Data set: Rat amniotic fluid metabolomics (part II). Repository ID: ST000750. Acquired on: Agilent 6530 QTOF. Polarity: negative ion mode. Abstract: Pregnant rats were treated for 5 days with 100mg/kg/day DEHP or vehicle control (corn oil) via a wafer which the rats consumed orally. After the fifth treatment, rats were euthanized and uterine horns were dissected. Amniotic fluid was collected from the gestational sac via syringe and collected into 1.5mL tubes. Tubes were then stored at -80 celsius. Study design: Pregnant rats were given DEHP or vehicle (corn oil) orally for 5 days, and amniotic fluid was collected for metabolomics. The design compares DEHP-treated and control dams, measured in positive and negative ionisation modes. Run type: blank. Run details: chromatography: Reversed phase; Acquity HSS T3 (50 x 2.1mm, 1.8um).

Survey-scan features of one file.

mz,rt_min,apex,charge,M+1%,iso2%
649.210,3.56,6.9e3,1,44,86
221.093,3.56,5.9e3,1,16,-
487.113,3.56,3.5e3,1,36,88
875.281,3.56,2.6e3,1,55,-
274.059,3.56,1.7e3,-,-,-
116.052,3.56,1.6e3,-,-,-
491.123,3.57,6.8e3,1,30,59
655.225,3.57,6.4e3,1,43,88
433.147,3.57,4.6e3,1,26,-
877.276,3.57,3.1e3,1,50,56
249.087,3.57,2.6e3,-,-,-
659.216,3.57,2.4e3,1,32,17
243.050,3.57,2.1e3,1,22,-
870.258,3.57,2.1e3,1,57,52
265.037,3.57,2.1e3,-,-,-
841.306,3.57,2.0e3,1,56,-
204.212,3.57,2.0e3,-,-,-
868.263,3.57,1.8e3,1,60,-
881.294,3.57,1.8e3,1,51,94
839.310,3.57,1.8e3,1,47,-
263.037,3.58,1.0e4,-,-,-
497.141,3.58,4.3e3,-,-,-
499.134,3.58,2.9e3,1,30,-
719.193,3.58,1.5e3,1,46,30
273.064,3.59,8.7e3,-,-,-
262.044,3.60,2.7e3,-,-,-
526.234,3.60,2.0e3,1,34,-
307.071,3.60,1.5e3,-,-,-
333.040,3.60,6.4e3,1,20,41
323.021,3.60,2.0e3,-,-,-
339.058,3.61,4.1e3,1,24,35
401.027,3.62,2.3e3,1,22,-
239.008,3.62,1.9e3,-,-,-
329.029,3.63,1.7e3,-,-,-
315.095,3.64,1.6e3,-,-,-
201.038,3.65,2.8e3,-,-,-
229.069,3.65,2.2e3,-,-,-
293.064,3.65,2.2e3,-,-,-
324.017,3.65,1.5e3,-,-,-
146.982,3.67,3.7e3,-,-,-
215.036,3.69,1.4e3,-,-,-
247.026,3.70,2.0e3,-,-,-
218.987,3.70,1.4e3,-,-,-
230.013,3.75,3.5e3,-,-,-
239.011,3.80,1.5e3,-,-,-
249.037,3.80,3.5e3,-,-,-
218.992,3.83,1.7e3,-,-,-
422.115,3.84,3.8e3,1,24,-
164.929,3.85,4.0e3,-,-,-
332.098,3.85,1.8e3,-,-,-
397.221,3.86,5.5e3,1,18,-
308.136,3.86,4.8e3,1,20,-
473.193,3.86,3.2e3,1,31,48
255.233,3.87,1.8e3,-,-,-
261.008,3.90,2.6e3,-,-,-
102.957,3.91,2.3e3,-,-,-
230.996,3.92,2.4e3,-,-,-
218.985,3.92,1.5e3,-,-,-
157.048,3.94,3.5e3,-,-,-
370.079,3.96,5.6e3,1,20,-
248.961,3.97,1.6e3,-,-,-
137.024,4.00,1.8e3,-,-,-
212.002,4.03,9.9e3,1,13,6
779.419,4.04,2.0e3,1,36,-
190.054,4.05,3.2e3,-,-,-
224.057,4.05,2.7e3,-,-,-
186.056,4.09,9.8e3,-,-,-
201.038,4.09,2.2e3,-,-,-
245.129,4.10,8.7e3,1,18,-
291.132,4.10,3.3e3,1,20,-
281.106,4.10,1.8e3,-,-,-
232.916,4.10,1.7e3,-,-,-
261.008,4.10,1.6e3,-,-,-
313.062,4.10,1.4e3,-,-,-
146.982,4.11,2.9e3,-,-,-
187.060,4.11,1.9e3,-,-,-
157.012,4.12,4.2e3,-,-,-
166.925,4.12,1.4e3,-,-,-
310.931,4.13,1.6e3,-,-,-
180.973,4.15,2.8e3,-,-,-
233.013,4.15,1.8e3,-,-,-
625.306,4.18,6.9e3,1,30,-
661.283,4.18,1.5e3,1,39,58
276.001,4.19,1.0e4,1,17,-
215.020,4.19,1.6e3,-,-,-
616.342,4.19,1.6e3,-,-,-
178.977,4.20,2.1e3,-,-,-
503.261,4.21,3.7e3,1,26,-
233.009,4.21,1.7e3,-,-,-
158.082,4.24,3.5e3,-,-,-
331.061,4.25,9.2e3,1,15,-
367.037,4.25,8.8e3,1,16,40
333.041,4.27,1.8e3,-,-,-
291.088,4.28,2.4e3,1,22,-
259.129,4.29,4.8e3,1,14,-
189.011,4.29,3.7e3,-,-,-
299.119,4.29,1.6e3,-,-,-
313.125,4.29,1.5e3,-,-,-
433.146,4.30,2.8e3,1,22,-
427.130,4.30,2.0e3,-,-,-
883.264,4.30,1.5e3,1,48,-
254.928,4.30,1.4e3,-,-,-
259.013,4.30,9.7e3,-,-,-
349.088,4.30,4.2e3,-,-,-
327.001,4.30,3.3e3,-,-,-
411.060,4.30,2.3e3,-,-,-
255.001,4.30,1.5e3,-,-,-
85.066,4.30,1.5e3,-,-,-
343.071,4.31,4.9e3,-,-,-
585.189,4.31,1.5e3,1,29,-
248.985,4.32,2.0e3,-,-,-
333.030,4.32,1.4e3,-,-,-
241.069,4.33,4.9e3,-,-,-
265.030,4.33,4.5e3,-,-,-
151.051,4.36,1.6e3,-,-,-
305.062,4.37,2.3e3,1,22,-
145.043,4.37,1.8e3,-,-,-
331.102,4.39,4.6e3,1,18,-
247.044,4.41,5.0e3,-,-,-
355.064,4.41,1.5e3,-,-,-
381.104,4.41,9.6e3,1,20,-
469.206,4.41,5.1e3,1,24,-
237.016,4.42,3.0e3,1,13,31
291.083,4.43,2.6e3,-,-,-
622.777,4.44,1.7e3,2,69,-
215.008,4.45,1.4e3,-,-,-
232.916,4.47,1.5e3,-,-,-
242.944,4.51,4.4e3,-,-,-
357.084,4.51,1.7e3,-,-,-
248.961,4.53,1.7e3,-,-,-
281.111,4.56,3.1e3,-,-,-
310.931,4.57,1.8e3,-,-,-
348.052,4.60,2.9e3,-,-,-
102.957,4.61,2.2e3,-,-,-
146.982,4.62,2.3e3,-,-,-
138.055,4.64,1.6e3,-,-,-
240.980,4.66,5.2e3,-,-,-
241.068,4.66,4.6e3,1,13,-
265.030,4.67,4.5e3,-,-,-
495.115,4.68,1.7e3,1,25,-
259.013,4.69,9.9e3,1,12,-
343.071,4.69,5.9e3,-,-,-
349.088,4.69,4.3e3,1,20,-
433.145,4.69,3.3e3,1,22,-
411.059,4.69,2.3e3,1,20,-
339.060,4.69,2.0e3,-,-,-
344.067,4.69,1.4e3,-,-,-
427.128,4.70,3.5e3,1,22,-
327.001,4.70,3.1e3,-,-,-
248.988,4.70,2.0e3,-,-,-
225.044,4.70,1.7e3,-,-,-
585.189,4.70,1.4e3,-,-,-
349.012,4.71,1.4e3,-,-,-
85.066,4.71,1.7e3,-,-,-
160.842,4.72,2.0e3,-,-,-
162.839,4.72,1.9e3,-,-,-
482.141,4.72,1.9e3,1,32,-
476.124,4.72,1.8e3,1,27,-
256.928,4.72,1.7e3,-,-,-
254.928,4.73,2.3e3,-,-,-
308.113,4.74,3.6e3,1,35,-
398.082,4.76,2.1e3,1,23,-
308.009,4.77,3.6e3,-,-,-
238.006,4.77,2.9e3,-,-,-
392.067,4.77,2.6e3,1,32,-
379.091,4.78,8.2e3,1,19,-
236.009,4.78,7.2e3,-,-,-
134.061,4.78,2.5e3,-,-,-
375.998,4.78,1.5e3,-,-,-
524.770,4.79,6.8e3,2,59,-
357.109,4.79,4.8e3,1,29,-
542.758,4.79,3.6e3,2,53,-
214.028,4.79,3.2e3,-,-,-
247.040,4.79,1.9e3,-,-,-
314.026,4.80,2.1e3,-,-,-
290.064,4.81,1.9e3,-,-,-
181.052,4.81,1.9e3,-,-,-
169.992,4.82,2.1e3,-,-,-
275.021,4.85,1.5e3,-,-,-
287.023,4.86,9.3e3,1,15,-
822.458,4.90,2.4e3,1,47,-
102.957,4.91,2.2e3,-,-,-
121.029,4.91,1.4e3,-,-,-
180.973,4.94,3.1e3,-,-,-
204.999,4.94,1.8e3,-,-,-
755.416,4.95,3.0e3,1,40,-
204.004,4.95,2.0e3,-,-,-
713.393,4.96,2.3e3,1,41,-
233.012,4.97,2.6e3,-,-,-
713.396,4.97,2.1e3,1,46,-
248.963,5.00,1.6e3,-,-,-
304.914,5.01,1.4e3,-,-,-
293.114,5.03,6.3e3,1,17,-
310.930,5.03,1.6e3,-,-,-
187.008,5.06,3.1e3,-,-,-
242.944,5.06,4.8e3,-,-,-
283.264,5.08,2.0e3,-,-,-
390.059,5.09,1.8e3,-,-,-
166.924,5.09,1.5e3,-,-,-
231.012,5.11,1.5e3,-,-,-
